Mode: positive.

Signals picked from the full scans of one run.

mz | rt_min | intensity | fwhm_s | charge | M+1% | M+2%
101.071 | 12.80 | 1.4e1 | 5 | - | - | -
338.283 | 12.81 | 3.4e1 | 10 | - | - | -
452.382 | 12.82 | 1.6e1 | 4 | - | - | -
178.996 | 12.82 | 1.0e1 | 3 | - | - | -
130.962 | 12.82 | 9.1e0 | 3 | - | - | -
151.984 | 12.82 | 8.1e0 | 7 | - | - | -
140.997 | 12.83 | 3.0e1 | 5 | - | - | -
491.284 | 12.83 | 1.9e1 | 5 | - | - | -
513.417 | 12.83 | 9.1e0 | 4 | - | - | -
340.348 | 12.83 | 7.1e0 | 4 | - | - | -
469.397 | 12.84 | 9.1e0 | 3 | - | - | -
492.293 | 12.84 | 7.1e0 | 6 | - | - | -
112.520 | 12.85 | 2.1e1 | 8 | - | - | -
130.966 | 12.85 | 8.5e0 | 3 | - | - | -
147.954 | 12.85 | 7.0e0 | 8 | - | - | -
386.293 | 12.85 | 1.6e1 | 4 | - | - | -
284.916 | 12.85 | 1.4e1 | 13 | - | - | -
363.309 | 12.86 | 2.9e1 | 6 | - | - | -
128.955 | 12.86 | 1.8e1 | 7 | - | - | -
114.018 | 12.86 | 1.5e1 | 5 | - | - | -
125.964 | 12.86 | 9.1e0 | 7 | - | - | -
562.187 | 12.86 | 7.1e0 | 4 | - | - | -
184.988 | 12.87 | 5.1e1 | 15 | - | - | -
394.364 | 12.87 | 1.9e1 | 5 | - | - | -
142.991 | 12.87 | 1.8e1 | 2 | - | - | -
124.966 | 12.87 | 8.1e0 | 4 | - | - | -
491.276 | 12.89 | 2.0e1 | 4 | - | - | -
102.129 | 12.89 | 7.1e0 | 12 | - | - | -
363.319 | 12.90 | 3.0e1 | 9 | - | - | -
158.002 | 12.90 | 7.5e0 | 7 | - | - | -
256.918 | 12.90 | 1.2e1 | 3 | - | - | -
639.195 | 12.90 | 7.1e0 | 4 | - | - | -
182.967 | 12.91 | 3.1e1 | 5 | - | - | -
130.969 | 12.91 | 1.3e1 | 4 | - | - | -
141.000 | 12.92 | 3.1e1 | 8 | - | - | -
115.966 | 12.92 | 2.8e1 | 7 | - | - | -
282.917 | 12.92 | 1.2e1 | 5 | - | - | -
141.962 | 12.93 | 4.5e1 | 5 | - | - | -
385.298 | 12.95 | 4.2e1 | 8 | - | - | -
424.362 | 12.95 | 1.5e1 | 4 | - | - | -
108.967 | 12.95 | 6.1e0 | 8 | - | - | -
141.993 | 12.96 | 2.8e1 | 6 | - | - | -
165.989 | 12.96 | 2.0e1 | 8 | - | - | -
243.886 | 12.97 | 2.6e1 | 6 | - | - | -
452.388 | 12.97 | 1.2e1 | 3 | - | - | -
363.318 | 12.98 | 2.6e1 | 3 | - | - | -
614.496 | 12.98 | 1.3e1 | 5 | - | - | -
512.406 | 12.98 | 1.3e1 | 6 | - | - | -
142.995 | 12.98 | 1.3e1 | 4 | - | - | -
117.961 | 12.98 | 1.2e1 | 7 | - | - | -
509.292 | 12.99 | 3.6e1 | 9 | - | - | -
465.723 | 12.99 | 8.1e0 | 6 | - | - | -
145.955 | 13.01 | 1.8e1 | 5 | - | - | -
619.450 | 13.01 | 1.0e1 | 6 | - | - | -
873.539 | 13.01 | 9.1e0 | 2 | - | - | -
286.909 | 13.01 | 6.1e0 | 3 | - | - | -
435.266 | 13.01 | 3.2e1 | 5 | - | - | -
491.280 | 13.01 | 1.6e1 | 5 | - | - | -
117.964 | 13.01 | 1.2e1 | 7 | - | - | -
112.518 | 13.02 | 2.7e1 | 12 | - | - | -
565.222 | 13.02 | 1.6e1 | 6 | - | - | -
140.953 | 13.03 | 1.5e1 | 5 | - | - | -
228.236 | 13.03 | 1.1e1 | 4 | - | - | -
141.959 | 13.04 | 4.1e1 | 2 | - | - | -
394.352 | 13.04 | 1.6e1 | 4 | - | - | -
339.286 | 13.04 | 8.1e0 | 4 | - | - | -
488.175 | 13.04 | 7.1e0 | 5 | - | - | -
466.230 | 13.04 | 7.1e0 | 3 | - | - | -
111.522 | 13.05 | 5.0e1 | 60 | - | - | -
115.968 | 13.05 | 2.8e1 | 8 | - | - | -
124.964 | 13.05 | 8.1e0 | 7 | - | - | -
143.965 | 13.06 | 4.2e1 | 5 | - | - | -
570.458 | 13.06 | 2.2e1 | 5 | - | - | -
101.073 | 13.06 | 1.6e1 | 4 | - | - | -
546.315 | 13.06 | 8.1e0 | 3 | - | - | -
140.995 | 13.08 | 3.5e1 | 5 | - | - | -
223.995 | 13.08 | 2.9e1 | 8 | - | - | -
634.458 | 13.08 | 1.3e1 | 5 | - | - | -
482.410 | 13.08 | 7.1e0 | 5 | - | - | -
245.228 | 13.09 | 9.1e0 | 3 | - | - | -
141.962 | 13.10 | 5.0e1 | 6 | - | - | -
100.961 | 13.10 | 6.1e0 | 5 | - | - | -
243.890 | 13.11 | 2.5e1 | 5 | - | - | -
101.010 | 13.12 | 1.1e1 | 4 | - | - | -
100.012 | 13.12 | 1.8e1 | 16 | - | - | -
182.969 | 13.14 | 4.3e1 | 7 | - | - | -
158.966 | 13.14 | 3.2e1 | 8 | - | - | -
274.868 | 13.14 | 1.1e1 | 3 | - | - | -
114.018 | 13.14 | 1.0e1 | 8 | - | - | -
463.323 | 13.14 | 7.1e0 | 5 | - | - | -
141.002 | 13.15 | 3.6e1 | 6 | - | - | -
113.966 | 13.17 | 3.3e1 | 15 | - | - | -
165.988 | 13.17 | 2.1e1 | 5 | 1 | 19 | -
117.959 | 13.17 | 1.2e1 | 6 | - | - | -
115.970 | 13.17 | 3.0e1 | 6 | - | - | -
142.991 | 13.17 | 1.3e1 | 4 | - | - | -
407.344 | 13.17 | 7.1e0 | 5 | - | - | -
435.254 | 13.18 | 3.5e1 | 9 | - | - | -
110.523 | 13.18 | 6.1e0 | 7 | - | - | -
590.446 | 13.19 | 8.1e0 | 5 | - | - | -
546.415 | 13.19 | 7.1e0 | 4 | - | - | -
153.968 | 13.20 | 1.3e1 | 5 | - | - | -
140.952 | 13.20 | 1.2e1 | 3 | - | - | -
111.981 | 13.20 | 9.0e0 | 5 | - | - | -
101.070 | 13.21 | 1.6e1 | 5 | - | - | -
488.366 | 13.21 | 8.1e0 | 4 | - | - | -
338.286 | 13.22 | 4.0e1 | 10 | - | - | -
130.967 | 13.23 | 6.1e0 | 5 | - | - | -
491.171 | 13.23 | 2.2e1 | 6 | - | - | -
579.204 | 13.24 | 1.7e1 | 6 | - | - | -
537.682 | 13.24 | 7.1e0 | 4 | - | - | -
258.893 | 13.24 | 7.1e0 | 4 | - | - | -
537.194 | 13.25 | 3.9e1 | 7 | - | - | -
540.206 | 13.25 | 2.7e1 | 5 | - | - | -
511.240 | 13.25 | 2.3e1 | 4 | - | - | -
284.917 | 13.25 | 1.1e1 | 4 | - | - | -
991.554 | 13.25 | 1.0e1 | 4 | - | - | -
1022.447 | 13.25 | 1.0e1 | 5 | - | - | -
685.122 | 13.26 | 1.0e1 | 4 | - | - | -
491.274 | 13.27 | 4.3e1 | 5 | - | - | -
536.197 | 13.27 | 3.9e1 | 4 | - | - | -
540.199 | 13.28 | 3.5e1 | 16 | - | - | -
186.969 | 13.28 | 3.3e1 | 4 | - | - | -
532.402 | 13.28 | 1.3e1 | 3 | - | - | -
621.091 | 13.28 | 6.1e0 | 4 | - | - | -
112.519 | 13.28 | 2.7e1 | 20 | - | - | -
538.202 | 13.28 | 2.2e1 | 5 | - | - | -
228.941 | 13.28 | 7.1e0 | 7 | - | - | -
541.198 | 13.29 | 3.9e1 | 6 | - | - | -
267.961 | 13.29 | 6.1e0 | 6 | - | - | -
493.176 | 13.30 | 1.2e1 | 4 | - | - | -
102.127 | 13.30 | 6.1e0 | 3 | - | - | -
338.276 | 13.31 | 3.4e1 | 7 | - | - | -
263.239 | 13.31 | 2.5e1 | 6 | - | - | -
145.957 | 13.31 | 2.0e1 | 9 | - | - | -
142.989 | 13.31 | 1.3e1 | 4 | - | - | -
539.693 | 13.31 | 9.1e0 | 4 | - | - | -
149.031 | 13.31 | 7.1e0 | 4 | - | - | -
291.610 | 13.32 | 2.2e1 | 3 | 2 | 45 | -
543.186 | 13.32 | 1.2e1 | 6 | - | - | -
154.965 | 13.32 | 1.2e1 | 3 | - | - | -
271.608 | 13.32 | 1.1e1 | 5 | - | - | -
537.202 | 13.33 | 4.1e1 | 6 | - | - | -
536.189 | 13.33 | 3.8e1 | 15 | - | - | -
186.984 | 13.33 | 2.9e1 | 3 | - | - | -
113.016 | 13.33 | 2.4e1 | 8 | - | - | -
140.958 | 13.33 | 1.7e1 | 8 | - | - | -
111.982 | 13.33 | 8.4e0 | 6 | - | - | -
541.190 | 13.34 | 3.6e1 | 12 | - | - | -
917.522 | 13.34 | 2.7e1 | 4 | - | - | -
1021.450 | 13.34 | 1.6e1 | 6 | - | - | -
102.509 | 13.34 | 6.1e0 | 7 | - | - | -
538.187 | 13.34 | 1.8e1 | 4 | - | - | -
114.018 | 13.34 | 1.1e1 | 5 | - | - | -
223.992 | 13.35 | 2.4e1 | 7 | - | - | -
466.277 | 13.36 | 4.7e1 | 6 | - | - | -
491.285 | 13.36 | 3.4e1 | 14 | - | - | -
290.613 | 13.37 | 4.8e1 | 14 | - | - | -
540.208 | 13.37 | 3.8e1 | 4 | - | - | -
304.977 | 13.37 | 2.6e1 | 5 | - | - | -
101.010 | 13.37 | 1.0e1 | 10 | - | - | -
685.139 | 13.38 | 1.4e1 | 7 | - | - | -
101.509 | 13.39 | 1.0e1 | 17 | - | - | -
272.096 | 13.39 | 7.1e0 | 5 | - | - | -
143.961 | 13.39 | 4.5e1 | 23 | - | - | -
113.020 | 13.39 | 2.8e1 | 5 | - | - | -
526.433 | 13.39 | 1.9e1 | 7 | - | - | -
101.078 | 13.39 | 1.3e1 | 4 | - | - | -
182.970 | 13.40 | 4.7e1 | 13 | - | - | -
144.986 | 13.40 | 1.3e1 | 5 | - | - | -
291.106 | 13.40 | 1.3e1 | 4 | - | - | -
541.190 | 13.41 | 4.2e1 | 2 | - | - | -
158.966 | 13.41 | 2.9e1 | 7 | - | - | -
291.618 | 13.41 | 2.2e1 | 5 | - | - | -
473.278 | 13.41 | 2.1e1 | 5 | - | - | -
582.200 | 13.41 | 1.6e1 | 3 | - | - | -
113.970 | 13.42 | 2.8e1 | 5 | - | - | -
137.969 | 13.42 | 1.3e1 | 4 | - | - | -
575.426 | 13.42 | 9.1e0 | 5 | - | - | -
300.986 | 13.43 | 2.8e1 | 4 | - | - | -
241.890 | 13.43 | 2.2e1 | 5 | - | - | -
715.191 | 13.43 | 6.1e0 | 5 | - | - | -
183.968 | 13.44 | 6.3e0 | 5 | - | - | -
422.366 | 13.44 | 6.1e0 | 5 | - | - | -
578.202 | 13.45 | 3.0e1 | 4 | - | - | -
509.295 | 13.45 | 2.2e1 | 7 | - | - | -
917.517 | 13.45 | 1.7e1 | 5 | - | - | -
511.221 | 13.45 | 1.6e1 | 4 | - | - | -
1018.457 | 13.45 | 1.0e1 | 3 | - | - | -
243.887 | 13.45 | 2.8e1 | 3 | - | - | -
154.972 | 13.45 | 2.5e1 | 5 | - | - | -
302.978 | 13.46 | 4.3e1 | 3 | - | - | -
491.174 | 13.46 | 1.6e1 | 2 | - | - | -
100.012 | 13.46 | 1.5e1 | 8 | - | - | -
449.264 | 13.46 | 8.1e0 | 7 | - | - | -
111.118 | 13.46 | 7.5e0 | 8 | - | - | -
113.016 | 13.47 | 3.3e1 | 7 | - | - | -
165.988 | 13.47 | 1.5e1 | 4 | - | - | -
140.961 | 13.47 | 1.3e1 | 4 | - | - | -
474.268 | 13.47 | 8.1e0 | 8 | - | - | -
269.963 | 13.47 | 6.1e0 | 6 | - | - | -
487.372 | 13.48 | 2.9e1 | 8 | - | - | -
336.324 | 13.48 | 2.1e1 | 6 | - | - | -
291.116 | 13.48 | 1.5e1 | 2 | - | - | -
110.522 | 13.48 | 7.1e0 | 4 | - | - | -
291.613 | 13.49 | 2.2e1 | 5 | - | - | -
467.262 | 13.49 | 1.6e1 | 5 | - | - | -
117.963 | 13.49 | 1.2e1 | 9 | - | - | -
113.967 | 13.50 | 2.1e1 | 4 | - | - | -
918.535 | 13.50 | 1.1e1 | 6 | - | - | -
269.098 | 13.50 | 1.0e1 | 3 | - | - | -
290.617 | 13.50 | 4.5e1 | 9 | - | - | -
512.217 | 13.50 | 7.1e0 | 3 | - | - | -
417.248 | 13.51 | 4.5e1 | 13 | - | - | -
284.915 | 13.51 | 1.5e1 | 3 | - | - | -
125.972 | 13.51 | 1.3e1 | 5 | - | - | -
418.244 | 13.52 | 1.4e1 | 5 | - | - | -
300.986 | 13.53 | 1.8e1 | 5 | - | - | -
270.601 | 13.53 | 1.5e1 | 4 | - | - | -
102.125 | 13.53 | 6.1e0 | 4 | - | - | -
290.614 | 13.55 | 4.3e1 | 6 | - | - | -
448.263 | 13.55 | 3.9e1 | 12 | - | - | -
537.199 | 13.55 | 3.5e1 | 3 | - | - | -
291.609 | 13.55 | 2.1e1 | 2 | - | - | -
966.552 | 13.55 | 2.1e1 | 11 | - | - | -
1021.478 | 13.55 | 1.1e1 | 5 | - | - | -
183.963 | 13.55 | 8.1e0 | 6 | - | - | -
143.961 | 13.56 | 4.8e1 | 6 | - | - | -
578.204 | 13.56 | 3.3e1 | 6 | - | - | -
137.968 | 13.56 | 1.3e1 | 5 | - | - | -
223.996 | 13.57 | 2.5e1 | 4 | - | - | -
271.103 | 13.57 | 2.5e1 | 8 | - | - | -
536.196 | 13.57 | 2.3e1 | 7 | - | - | -
1019.455 | 13.57 | 8.1e0 | 5 | - | - | -
541.187 | 13.58 | 4.3e1 | 9 | - | - | -
142.992 | 13.58 | 2.1e1 | 6 | - | - | -
338.283 | 13.58 | 1.7e1 | 4 | - | - | -
100.015 | 13.58 | 1.7e1 | 8 | - | - | -
186.980 | 13.59 | 3.2e1 | 5 | - | - | -
639.135 | 13.59 | 1.9e1 | 4 | - | - | -
746.551 | 13.59 | 6.1e0 | 4 | - | - | -
537.191 | 13.60 | 3.7e1 | 16 | - | - | -
113.020 | 13.60 | 2.7e1 | 9 | - | - | -
156.992 | 13.61 | 1.3e1 | 4 | - | - | -
540.199 | 13.61 | 3.0e1 | 6 | - | - | -
506.254 | 13.61 | 2.1e1 | 10 | - | - | -
538.205 | 13.61 | 1.3e1 | 5 | - | - | -
102.129 | 13.61 | 1.2e1 | 5 | - | - | -
223.991 | 13.62 | 2.6e1 | 5 | - | - | -
641.125 | 13.62 | 1.1e1 | 3 | - | - | -
269.975 | 13.62 | 8.1e0 | 5 | - | - | -
640.119 | 13.62 | 7.1e0 | 6 | - | - | -
578.184 | 13.63 | 2.7e1 | 4 | - | - | -
286.910 | 13.63 | 9.0e0 | 6 | - | - | -
141.963 | 13.64 | 3.9e1 | 11 | - | - | -
435.264 | 13.64 | 1.9e1 | 5 | - | - | -
111.118 | 13.64 | 6.1e0 | 6 | - | - | -
290.617 | 13.65 | 4.7e1 | 4 | 2 | 30 | -
484.284 | 13.65 | 2.0e1 | 7 | - | - | -
448.255 | 13.66 | 3.5e1 | 7 | - | - | -
154.972 | 13.67 | 1.7e1 | 5 | - | - | -
130.968 | 13.67 | 8.1e0 | 8 | - | - | -
271.098 | 13.67 | 2.6e1 | 3 | - | - | -
556.458 | 13.67 | 9.1e0 | 4 | - | - | -
377.326 | 13.67 | 6.1e0 | 5 | - | - | -
313.266 | 13.68 | 1.8e1 | 3 | - | - | -
536.188 | 13.69 | 2.2e1 | 5 | - | - | -
965.571 | 13.69 | 2.0e1 | 5 | - | - | -
487.364 | 13.69 | 1.7e1 | 3 | - | - | -
263.233 | 13.69 | 1.5e1 | 4 | - | - | -
101.511 | 13.69 | 9.1e0 | 5 | - | - | -
482.400 | 13.69 | 6.1e0 | 4 | - | - | -
290.611 | 13.70 | 3.8e1 | 6 | - | - | -
117.966 | 13.70 | 1.3e1 | 4 | - | - | -
570.463 | 13.70 | 7.1e0 | 4 | - | - | -
578.202 | 13.71 | 2.4e1 | 5 | - | - | -
512.405 | 13.71 | 1.2e1 | 4 | - | - | -
435.250 | 13.72 | 1.4e1 | 3 | - | - | -
284.922 | 13.73 | 1.7e1 | 7 | - | - | -
159.968 | 13.74 | 7.1e0 | 5 | - | - | -
188.982 | 13.74 | 6.9e0 | 3 | - | - | -
182.967 | 13.75 | 3.5e1 | 8 | - | - | -
223.995 | 13.76 | 2.9e1 | 10 | - | - | -
101.509 | 13.76 | 1.0e1 | 5 | - | - | -
417.244 | 13.77 | 4.2e1 | 12 | - | - | -
473.354 | 13.77 | 1.2e1 | 4 | - | - | -
125.971 | 13.77 | 6.6e0 | 5 | - | - | -
158.965 | 13.78 | 2.9e1 | 14 | - | - | -
100.012 | 13.78 | 2.3e1 | 3 | - | - | -
790.572 | 13.78 | 1.2e1 | 6 | - | - | -
108.022 | 13.78 | 6.1e0 | 4 | - | - | -
112.519 | 13.79 | 3.5e1 | 27 | - | - | -
115.968 | 13.79 | 2.8e1 | 29 | - | - | -
142.993 | 13.79 | 2.5e1 | 9 | - | - | -
117.964 | 13.80 | 1.0e1 | 6 | - | - | -
145.960 | 13.81 | 2.4e1 | 9 | - | - | -
408.372 | 13.81 | 1.7e1 | 5 | - | - | -
154.968 | 13.81 | 1.6e1 | 11 | - | - | -
313.917 | 13.81 | 1.2e1 | 4 | - | - | -
182.199 | 13.81 | 7.1e0 | 4 | - | - | -
185.985 | 13.82 | 7.1e0 | 4 | - | - | -
101.073 | 13.83 | 2.1e1 | 24 | - | - | -
114.015 | 13.83 | 8.8e0 | 7 | - | - | -
153.957 | 13.83 | 7.1e0 | 7 | - | - | -
258.900 | 13.84 | 1.3e1 | 4 | - | - | -
418.262 | 13.84 | 7.4e0 | 5 | - | - | -
142.996 | 13.85 | 2.3e1 | 4 | - | - | -
394.355 | 13.85 | 1.2e1 | 4 | - | - | -
112.968 | 13.85 | 9.6e0 | 5 | - | - | -
140.996 | 13.86 | 4.5e1 | 8 | - | - | -
140.959 | 13.86 | 7.6e0 | 4 | - | - | -
241.888 | 13.87 | 3.3e1 | 6 | - | - | -
101.506 | 13.90 | 1.0e1 | 5 | - | - | -
128.961 | 13.90 | 6.1e0 | 7 | - | - | -
101.513 | 13.91 | 1.3e1 | 6 | - | - | -
110.017 | 13.92 | 2.4e1 | 3 | - | - | -
241.893 | 13.93 | 2.7e1 | 5 | - | - | -
245.884 | 13.93 | 1.8e1 | 4 | - | - | -
113.970 | 13.93 | 1.6e1 | 4 | - | - | -
408.370 | 13.93 | 1.0e1 | 6 | - | - | -
482.418 | 13.93 | 8.1e0 | 5 | - | - | -
142.992 | 13.94 | 2.2e1 | 4 | - | - | -
115.969 | 13.95 | 2.8e1 | 8 | - | - | -
707.480 | 13.95 | 8.1e0 | 5 | - | - | -
337.272 | 13.96 | 2.8e1 | 4 | - | - | -
114.017 | 13.96 | 1.3e1 | 7 | - | - | -
113.017 | 13.97 | 3.5e1 | 26 | - | - | -
223.994 | 13.97 | 2.8e1 | 9 | - | - | -
100.015 | 13.97 | 1.6e1 | 6 | - | - | -
552.543 | 13.97 | 7.1e0 | 4 | - | - | -
110.021 | 13.98 | 2.3e1 | 3 | - | - | -
284.909 | 13.98 | 1.9e1 | 8 | - | - | -
272.098 | 13.99 | 1.2e1 | 4 | - | - | -
101.006 | 13.99 | 1.1e1 | 4 | - | - | -
687.108 | 14.00 | 8.1e0 | 6 | - | - | -
101.011 | 14.00 | 1.3e1 | 12 | - | - | -
186.984 | 14.01 | 3.1e1 | 7 | - | - | -
639.133 | 14.01 | 2.8e1 | 5 | - | - | -
243.893 | 14.01 | 2.6e1 | 5 | - | - | -
156.997 | 14.01 | 1.1e1 | 5 | - | - | -
438.397 | 14.01 | 6.1e0 | 4 | - | - | -
537.193 | 14.02 | 3.2e1 | 5 | - | - | -
269.106 | 14.02 | 2.2e1 | 5 | - | - | -
141.957 | 14.02 | 2.0e1 | 4 | - | - | -
263.238 | 14.02 | 1.6e1 | 6 | - | - | -
540.204 | 14.03 | 4.2e1 | 8 | - | - | -
614.484 | 14.03 | 1.4e1 | 5 | - | - | -
487.365 | 14.03 | 1.0e1 | 5 | - | - | -
289.616 | 14.03 | 9.1e0 | 5 | - | - | -
102.126 | 14.03 | 7.1e0 | 3 | - | - | -
542.201 | 14.04 | 1.8e1 | 10 | - | - | -
291.110 | 14.04 | 1.3e1 | 5 | - | - | -
1018.437 | 14.04 | 7.1e0 | 4 | - | - | -
545.182 | 14.04 | 6.1e0 | 3 | - | - | -
243.886 | 14.05 | 3.6e1 | 11 | - | - | -
751.517 | 14.05 | 8.1e0 | 4 | - | - | -
125.971 | 14.05 | 8.1e0 | 10 | - | - | -
141.000 | 14.05 | 3.0e1 | 3 | - | - | -
337.279 | 14.05 | 2.4e1 | 6 | - | - | -
790.613 | 14.05 | 1.2e1 | 5 | - | - | -
312.264 | 14.06 | 4.3e1 | 10 | - | - | -
452.395 | 14.06 | 2.2e1 | 4 | - | - | -
182.965 | 14.07 | 4.3e1 | 5 | - | - | -
1019.461 | 14.07 | 1.2e1 | 4 | - | - | -
271.596 | 14.08 | 1.8e1 | 4 | - | - | -
702.539 | 14.08 | 1.5e1 | 3 | - | - | -
112.519 | 14.09 | 4.0e1 | 6 | - | - | -
502.226 | 14.09 | 2.7e1 | 3 | - | - | -
639.121 | 14.09 | 2.3e1 | 2 | - | - | -
333.156 | 14.09 | 2.2e1 | 4 | - | - | -
537.190 | 14.10 | 4.3e1 | 8 | - | - | -
261.226 | 14.10 | 2.8e1 | 7 | - | - | -
575.424 | 14.10 | 1.3e1 | 6 | - | - | -
102.131 | 14.10 | 1.1e1 | 6 | - | - | -
101.511 | 14.10 | 1.0e1 | 6 | - | - | -
791.364 | 14.10 | 7.1e0 | 5 | - | - | -
537.202 | 14.11 | 3.9e1 | 10 | - | - | -
511.742 | 14.11 | 1.6e1 | 2 | - | - | -
114.023 | 14.11 | 8.1e0 | 5 | - | - | -
182.194 | 14.11 | 6.1e0 | 4 | - | - | -
337.156 | 14.11 | 5.1e1 | 7 | - | - | -
449.262 | 14.11 | 3.3e1 | 3 | - | - | -
291.615 | 14.11 | 2.4e1 | 3 | - | - | -
284.918 | 14.11 | 2.1e1 | 4 | - | - | -
1021.461 | 14.11 | 2.1e1 | 9 | - | - | -
610.378 | 14.11 | 1.4e1 | 4 | - | - | -
109.106 | 14.11 | 1.0e1 | 4 | - | - | -
467.284 | 14.12 | 3.4e1 | 6 | - | - | -
186.980 | 14.12 | 2.7e1 | 4 | - | - | -
452.399 | 14.12 | 2.2e1 | 7 | - | - | -
685.139 | 14.12 | 1.6e1 | 4 | - | - | -
966.550 | 14.13 | 2.5e1 | 7 | - | - | -
702.551 | 14.13 | 1.6e1 | 5 | - | - | -
506.266 | 14.14 | 3.3e1 | 9 | - | - | -
100.017 | 14.14 | 1.8e1 | 5 | - | - | -
142.991 | 14.14 | 1.7e1 | 6 | - | - | -
112.521 | 14.15 | 3.5e1 | 10 | - | - | -
614.492 | 14.16 | 1.6e1 | 6 | - | - | -
117.961 | 14.16 | 1.1e1 | 5 | - | - | -
511.227 | 14.16 | 2.9e1 | 9 | - | - | -
